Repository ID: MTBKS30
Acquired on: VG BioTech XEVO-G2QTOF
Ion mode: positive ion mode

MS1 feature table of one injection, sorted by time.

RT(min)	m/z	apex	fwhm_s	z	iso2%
10.99	482.422	1.9e2	6	-	-
10.99	89.008	1.7e2	11	-	-
10.99	114.091	1.7e2	23	-	-
10.99	367.191	1.7e2	10	-	-
10.99	139.990	1.5e2	14	-	-
10.99	711.369	1.5e2	7	-	-
11.00	109.022	3.2e2	17	-	-
11.00	191.961	1.6e2	9	-	-
11.00	225.176	1.0e2	7	-	-
11.02	282.918	2.4e2	7	-	-
11.02	225.167	1.7e2	17	-	-
11.02	354.416	1.4e2	8	-	-
11.02	690.222	1.1e2	11	-	-
11.03	268.083	3.2e2	10	-	-
11.03	391.289	2.5e2	5	-	-
11.03	459.299	2.0e2	7	-	-
11.03	563.191	1.4e2	6	-	-
11.05	254.154	4.0e2	7	-	-
11.05	282.256	2.9e2	7	-	-
11.05	611.315	2.7e2	8	-	-
11.05	394.361	1.3e2	11	-	-
11.08	187.125	3.0e2	7	-	-
11.08	315.254	2.1e2	6	-	-
11.08	100.076	2.1e2	8	-	-
11.08	98.511	1.8e2	14	-	-
11.08	333.294	1.1e2	7	-	-
11.10	184.982	2.3e2	8	-	-
11.10	345.248	1.3e2	6	-	-
11.10	151.095	1.1e2	17	-	-
11.11	153.138	3.5e2	6	-	-
11.11	109.101	2.0e2	6	-	-
11.11	353.207	1.0e2	7	-	-
11.12	202.181	4.0e2	10	-	-
11.12	142.097	3.2e2	8	-	-
11.12	565.142	1.9e2	19	-	-
11.12	103.955	1.0e2	8	-	-
11.14	284.293	3.9e2	6	-	-
11.14	183.987	3.1e2	4	-	-
11.14	146.974	2.3e2	4	-	-
11.14	171.156	1.2e2	8	-	-
11.15	235.178	3.4e2	25	-	-
11.15	282.907	2.2e2	6	-	-
11.15	195.118	1.3e2	10	-	-
11.15	309.228	1.2e2	9	-	-
11.16	112.019	3.5e2	8	-	-
11.16	308.295	2.6e2	4	-	-
11.16	172.957	1.5e2	12	-	-
11.18	254.150	2.5e2	8	-	-
11.18	349.182	1.6e2	24	-	-
11.18	105.109	1.1e2	10	-	-
11.21	391.281	2.0e2	13	-	-
11.21	592.269	1.4e2	7	-	-
11.21	235.189	1.2e2	11	-	-
11.22	207.159	2.3e2	14	-	-
11.22	354.411	2.1e2	7	-	-
11.22	251.182	1.9e2	19	-	-
11.24	202.183	3.4e2	13	-	-
11.24	184.988	3.2e2	9	-	-
11.24	289.139	2.7e2	8	-	-
11.24	281.250	1.8e2	7	-	-
11.24	584.477	1.4e2	5	-	-
11.24	501.104	1.3e2	4	-	-
11.24	129.113	1.1e2	11	-	-
11.25	180.991	3.0e2	18	-	-
11.25	349.175	2.0e2	11	-	-
11.25	154.990	1.9e2	8	-	-
11.25	233.082	1.9e2	3	-	-
11.26	202.175	2.2e2	9	-	-
11.26	561.385	1.2e2	8	-	-
11.26	293.210	1.1e2	4	-	-
11.27	142.095	2.2e2	8	-	-
11.28	170.094	2.3e2	11	-	-
11.28	198.149	2.3e2	6	-	-
11.28	181.988	2.1e2	9	-	-
11.28	277.104	1.7e2	4	-	-
11.30	236.139	2.4e2	11	-	-
11.30	295.227	1.2e2	17	-	-
11.31	279.097	2.3e2	9	-	-
11.31	225.171	2.2e2	7	-	-
11.31	158.118	1.2e2	13	-	-
11.31	566.152	1.0e2	12	-	-
11.31	347.185	1.0e2	9	-	-
11.34	279.226	1.9e2	9	-	-
11.34	189.960	1.7e2	21	-	-
11.34	351.199	1.6e2	12	-	-
11.34	383.182	1.3e2	16	-	-
11.34	231.095	1.3e2	11	-	-
11.35	138.995	1.8e2	21	-	-
11.35	525.239	1.8e2	13	-	-
11.35	236.964	1.8e2	10	-	-
11.35	353.213	1.5e2	12	-	-
11.35	102.071	1.4e2	7	-	-
11.35	352.197	1.2e2	4	-	-
11.35	479.313	1.1e2	12	-	-
11.35	200.159	1.1e2	7	-	-
11.37	254.155	3.1e2	15	-	-
11.37	367.192	1.9e2	10	-	-
11.37	591.390	1.6e2	9	-	-
11.38	100.076	2.3e2	4	-	-
11.38	129.066	1.3e2	10	-	-
11.38	339.354	1.2e2	5	-	-
11.38	425.152	1.0e2	6	-	-
11.39	234.967	1.8e2	12	-	-
11.39	136.020	1.7e2	20	-	-
11.42	645.241	3.7e2	6	-	-
11.42	335.199	2.7e2	9	-	-
11.42	225.166	2.4e2	6	-	-
11.42	353.201	1.4e2	7	-	-
11.42	111.521	1.3e2	12	-	-
11.43	367.187	2.1e2	8	-	-
11.43	351.187	1.5e2	6	-	-
11.44	525.220	2.1e2	16	-	-
11.44	349.174	2.0e2	9	-	-
11.44	140.107	1.8e2	12	-	-
11.44	102.090	1.5e2	14	-	-
11.44	254.160	1.5e2	5	-	-
11.44	610.192	1.3e2	7	-	-
11.48	187.124	2.3e2	7	-	-
11.48	354.419	1.7e2	10	-	-
11.48	200.998	1.5e2	14	-	-
11.48	129.064	1.4e2	10	-	-
11.49	184.985	3.8e2	6	-	-
11.49	112.019	2.1e2	19	-	-
11.49	501.833	1.5e2	4	-	-
11.49	610.182	1.1e2	8	-	-
11.51	490.292	2.6e2	10	-	-
11.51	631.125	1.8e2	9	-	-
11.51	251.187	1.7e2	7	-	-
11.51	513.306	1.2e2	7	-	-
11.51	374.106	1.0e2	6	-	-
11.52	985.637	2.6e2	3	-	-
11.52	130.162	2.0e2	10	-	-
11.52	986.659	1.6e2	4	-	-
11.52	371.313	1.4e2	4	-	-
11.52	409.276	1.4e2	8	-	-
11.53	810.539	3.2e2	9	1	22
11.53	941.604	3.2e2	10	1	-
11.53	855.567	2.7e2	4	-	-
11.53	744.601	2.0e2	8	-	-
11.53	186.982	2.0e2	11	-	-
11.53	191.960	1.4e2	8	-	-
11.55	853.586	3.5e2	9	1	-
11.55	700.545	2.4e2	8	-	-
11.55	767.521	1.8e2	6	-	-
11.55	1029.663	1.7e2	8	-	-
11.55	381.171	1.7e2	17	-	-
11.55	723.473	1.4e2	8	-	-
11.55	523.851	1.3e2	7	-	-
11.56	240.158	3.0e2	8	-	-
11.56	744.573	2.1e2	8	-	-
11.56	700.567	2.0e2	6	-	-
11.56	490.792	1.1e2	9	-	-
11.57	656.528	3.7e2	6	-	-
11.57	351.195	2.6e2	11	-	-
11.57	788.603	2.6e2	8	-	-
11.57	854.559	2.3e2	8	-	-
11.57	251.183	1.5e2	8	-	-
11.57	566.152	1.5e2	8	-	-
11.57	242.282	1.4e2	3	-	-
11.57	353.217	1.3e2	7	-	-
11.60	766.523	3.9e2	9	-	-
11.60	759.416	3.7e2	5	1	-
11.60	281.300	3.3e2	5	-	-
11.60	187.126	2.7e2	10	-	-
11.60	898.574	2.0e2	9	-	-
11.60	534.310	1.9e2	9	1	-
11.60	354.411	1.8e2	5	-	-
11.61	568.481	3.8e2	4	-	-
11.61	138.995	2.4e2	15	-	-
11.61	502.364	2.4e2	6	-	-
11.61	585.449	2.3e2	5	-	-
11.61	612.499	2.0e2	9	1	-
11.61	231.100	1.4e2	14	-	-
11.61	347.184	1.3e2	7	-	-
11.62	170.096	1.4e2	11	-	-
11.62	111.521	1.2e2	12	-	-
11.63	367.187	2.7e2	5	-	-
11.63	200.996	1.6e2	8	-	-
11.63	98.514	1.5e2	7	-	-
11.63	90.506	1.1e2	11	-	-
11.65	181.990	1.6e2	18	-	-
11.66	254.151	2.9e2	7	-	-
11.66	98.511	1.6e2	11	-	-
11.66	289.133	1.3e2	4	-	-
11.66	97.970	1.2e2	6	-	-
11.66	198.147	1.0e2	7	-	-
11.66	633.428	1.9e2	5	-	-
11.66	112.085	1.5e2	7	-	-
11.68	182.188	1.9e2	12	-	-
11.69	289.143	2.9e2	5	-	-
11.69	132.137	1.8e2	11	-	-
11.69	765.507	1.7e2	6	-	-
11.69	158.119	1.6e2	14	-	-
11.69	139.962	1.4e2	6	-	-
11.70	353.202	2.0e2	6	-	-
11.70	369.199	1.6e2	10	-	-
11.70	231.104	1.1e2	7	-	-
11.71	353.210	2.5e2	16	-	-
11.71	565.159	2.2e2	8	-	-
11.71	363.157	2.2e2	11	-	-
11.71	140.106	2.0e2	11	-	-
11.71	429.234	1.9e2	4	-	-
11.71	149.020	1.2e2	4	-	-
11.71	150.932	1.1e2	4	-	-
11.71	114.092	1.0e2	17	-	-
11.74	367.187	3.0e2	6	-	-
11.74	525.228	2.8e2	7	-	-
11.74	100.076	1.4e2	12	-	-
11.74	337.216	1.3e2	6	-	-
11.74	457.337	1.0e2	6	-	-
11.74	88.077	1.0e2	6	-	-
11.75	184.128	3.4e2	9	-	-
11.75	351.188	2.4e2	14	-	-
11.75	354.406	1.9e2	9	-	-
11.75	399.190	1.7e2	9	-	-
11.75	129.110	1.3e2	7	-	-
11.75	281.111	1.1e2	6	-	-
11.75	809.551	1.0e2	5	-	-
11.76	637.408	3.4e2	10	-	-
11.76	233.084	1.9e2	6	-	-
11.76	425.158	1.2e2	2	-	-
11.76	251.190	1.2e2	4	-	-
11.76	158.113	1.2e2	9	-	-
11.76	275.131	1.1e2	4	-	-
11.76	413.178	1.1e2	6	-	-
11.77	236.137	1.7e2	9	-	-
11.78	365.162	3.3e2	7	-	-
11.78	349.165	1.7e2	3	-	-
11.78	225.165	1.6e2	10	-	-
11.78	235.131	1.2e2	5	-	-
11.78	142.099	1.2e2	4	-	-
11.78	367.160	1.0e2	5	-	-
11.79	146.985	1.4e2	6	-	-
11.79	90.006	1.3e2	7	-	-
11.80	235.181	2.1e2	12	-	-
11.82	200.998	2.0e2	8	-	-
11.83	814.516	2.5e2	9	-	-
11.83	281.292	1.2e2	7	-	-
11.83	383.193	1.1e2	7	-	-
11.84	365.172	2.6e2	5	-	-
11.84	279.095	1.9e2	7	-	-
11.84	181.986	1.6e2	7	-	-
11.84	525.218	1.5e2	7	-	-
11.87	792.557	2.8e2	6	1	-
11.87	275.128	1.9e2	8	-	-
11.87	142.963	1.4e2	6	-	-
11.87	471.283	1.4e2	8	-	-
11.87	200.164	1.1e2	7	-	-
11.89	146.981	2.4e2	11	-	-
11.89	815.474	2.0e2	6	-	-
11.89	186.979	1.8e2	7	-	-
11.89	235.175	1.8e2	10	-	-
11.89	266.158	1.6e2	7	-	-
11.89	226.179	1.6e2	8	-	-
11.89	233.079	1.5e2	6	-	-
11.89	187.132	1.2e2	6	-	-
11.90	237.661	3.0e2	3	2	-
11.90	170.098	1.7e2	13	-	-
11.90	570.337	1.3e2	6	-	-
11.91	351.196	3.1e2	13	-	-
11.91	969.661	2.6e2	3	-	-
11.91	282.910	1.6e2	9	-	-
11.92	548.330	1.5e2	4	-	-
11.92	170.093	1.5e2	15	-	-
11.92	515.865	1.5e2	7	-	-
11.93	143.121	3.4e2	9	-	-
11.93	354.409	1.9e2	10	-	-
11.93	347.183	1.8e2	11	-	-
11.93	493.845	1.8e2	9	-	-
11.93	102.091	1.1e2	3	-	-
11.93	429.234	1.1e2	8	-	-
11.94	365.185	1.4e2	5	-	-
11.94	189.960	1.2e2	7	-	-
11.94	482.291	1.1e2	10	-	-
11.94	925.605	1.1e2	10	-	-
11.96	925.626	3.7e2	9	-	-
11.96	504.305	3.3e2	7	-	-
11.96	122.927	1.9e2	4	-	-
11.96	207.159	1.6e2	18	-	-
11.96	247.113	1.3e2	4	-	-
11.96	136.024	1.2e2	6	-	-
11.96	235.181	1.2e2	5	-	-
11.97	143.129	3.2e2	6	-	-
11.97	236.144	2.2e2	12	-	-
11.97	381.167	2.0e2	18	-	-
11.97	132.139	1.4e2	15	-	-
11.97	365.165	1.3e2	6	-	-
11.97	728.586	1.1e2	4	-	-
12.00	926.616	2.7e2	7	-	-
12.00	98.513	2.0e2	16	-	-
12.00	969.644	1.9e2	9	-	-
12.00	525.226	1.8e2	5	-	-
12.00	570.348	1.4e2	6	-	-
12.01	661.470	3.1e2	8	-	-
12.01	883.588	1.3e2	9	-	-
12.02	617.432	4.1e2	5	-	-
12.02	202.176	2.9e2	4	-	-
12.02	146.978	2.1e2	8	-	-
12.03	153.138	3.4e2	14	-	-
12.03	202.180	3.3e2	8	-	-
12.03	565.152	2.3e2	6	-	-
12.03	383.182	1.8e2	4	-	-
12.03	235.179	1.8e2	8	-	-
12.03	282.915	1.1e2	6	-	-
12.03	142.097	1.0e2	12	-	-
12.04	335.198	3.7e2	4	-	-
12.04	234.964	3.2e2	17	-	-
12.04	130.160	2.6e2	6	-	-
12.04	124.090	1.6e2	4	-	-
12.04	233.083	1.1e2	4	-	-
12.05	684.564	2.1e2	8	-	-
12.05	794.526	2.1e2	4	-	-
12.05	706.497	1.4e2	6	-	-
12.05	182.189	1.4e2	8	-	-
12.06	365.172	2.4e2	3	-	-
12.06	231.097	1.8e2	8	-	-
12.06	573.396	1.1e2	5	-	-
12.06	200.168	1.0e2	2	-	-
12.07	617.442	3.0e2	4	-	-
12.07	573.410	2.3e2	4	-	-
12.08	240.160	3.0e2	8	-	-
12.08	573.419	1.9e2	3	-	-
12.08	136.020	1.6e2	9	-	-
12.08	839.575	1.2e2	14	-	-
12.08	122.924	1.1e2	6	-	-
12.09	353.210	1.9e2	6	-	-
12.09	158.117	1.5e2	7	-	-
12.09	187.126	1.2e2	6	-	-
12.09	349.192	1.2e2	4	-	-
12.09	251.181	1.0e2	4	-	-
12.10	289.145	3.4e2	6	-	-
12.10	138.995	3.0e2	28	-	-
12.10	351.197	2.4e2	5	-	-
12.10	335.204	2.3e2	6	-	-
12.10	282.909	1.4e2	8	-	-
12.10	363.165	1.3e2	11	-	-
12.10	88.075	1.0e2	6	-	-
12.14	351.176	2.1e2	6	-	-
12.14	441.336	1.5e2	6	-	-
12.14	112.088	1.4e2	7	-	-
12.14	102.071	1.3e2	6	-	-
12.15	171.150	3.6e2	33	-	-
12.15	367.194	2.1e2	10	-	-
12.15	142.962	2.0e2	6	-	-
12.15	181.989	1.7e2	6	-	-
12.15	153.133	1.6e2	5	-	-
12.16	171.154	2.0e2	6	-	-
12.16	565.153	1.1e2	5	-	-
12.16	225.169	1.0e2	12	-	-
12.17	143.129	3.2e2	8	-	-
12.17	233.078	1.5e2	5	-	-
12.17	154.992	1.2e2	6	-	-
12.18	235.185	1.5e2	9	-	-
12.18	102.076	1.3e2	4	-	-
12.18	279.098	1.2e2	8	-	-
12.19	90.005	1.6e2	4	-	-
12.20	354.412	2.3e2	8	-	-
12.20	129.067	1.1e2	9	-	-
12.21	180.985	2.0e2	3	-	-
12.21	363.149	1.2e2	4	-	-
12.21	132.135	1.0e2	14	-	-
12.22	236.964	2.3e2	19	-	-
12.22	282.912	1.8e2	15	-	-
12.23	287.892	1.8e2	5	-	-
12.23	565.149	1.7e2	6	-	-
12.23	139.962	1.2e2	4	-	-
12.23	254.145	1.2e2	9	-	-
12.24	236.146	2.0e2	6	-	-
12.24	525.227	1.3e2	8	-	-
12.24	367.200	1.1e2	4	-	-
12.27	180.990	4.0e2	6	-	-
12.27	289.144	3.0e2	6	-	-
12.27	381.166	1.4e2	9	-	-
12.28	198.150	1.3e2	3	-	-
12.28	281.248	1.3e2	6	-	-
12.29	367.183	2.3e2	8	-	-
12.29	347.181	1.5e2	4	-	-
12.30	351.191	2.6e2	6	-	-
12.30	363.158	2.4e2	7	-	-
12.30	171.145	2.3e2	6	-	-
12.30	100.076	2.2e2	10	-	-
12.31	184.988	3.7e2	7	-	-
12.31	207.162	2.2e2	15	-	-
12.32	170.984	1.6e2	7	-	-
12.32	170.095	1.6e2	4	-	-
12.33	184.984	4.0e2	20	-	-
12.33	138.996	2.8e2	27	-	-
12.33	399.196	1.5e2	4	-	-
12.34	335.201	2.6e2	9	-	-
12.34	231.095	2.0e2	10	-	-
12.34	235.186	1.1e2	4	-	-
12.35	254.155	2.8e2	14	-	-
12.35	337.210	1.8e2	6	-	-
12.35	231.099	1.6e2	8	-	-
12.35	338.345	1.6e2	6	-	-
12.35	279.100	1.2e2	6	-	-
12.36	142.957	1.1e2	17	-	-
12.36	429.233	1.0e2	6	-	-
12.37	183.981	3.1e2	4	-	-
12.37	180.993	3.0e2	4	-	-
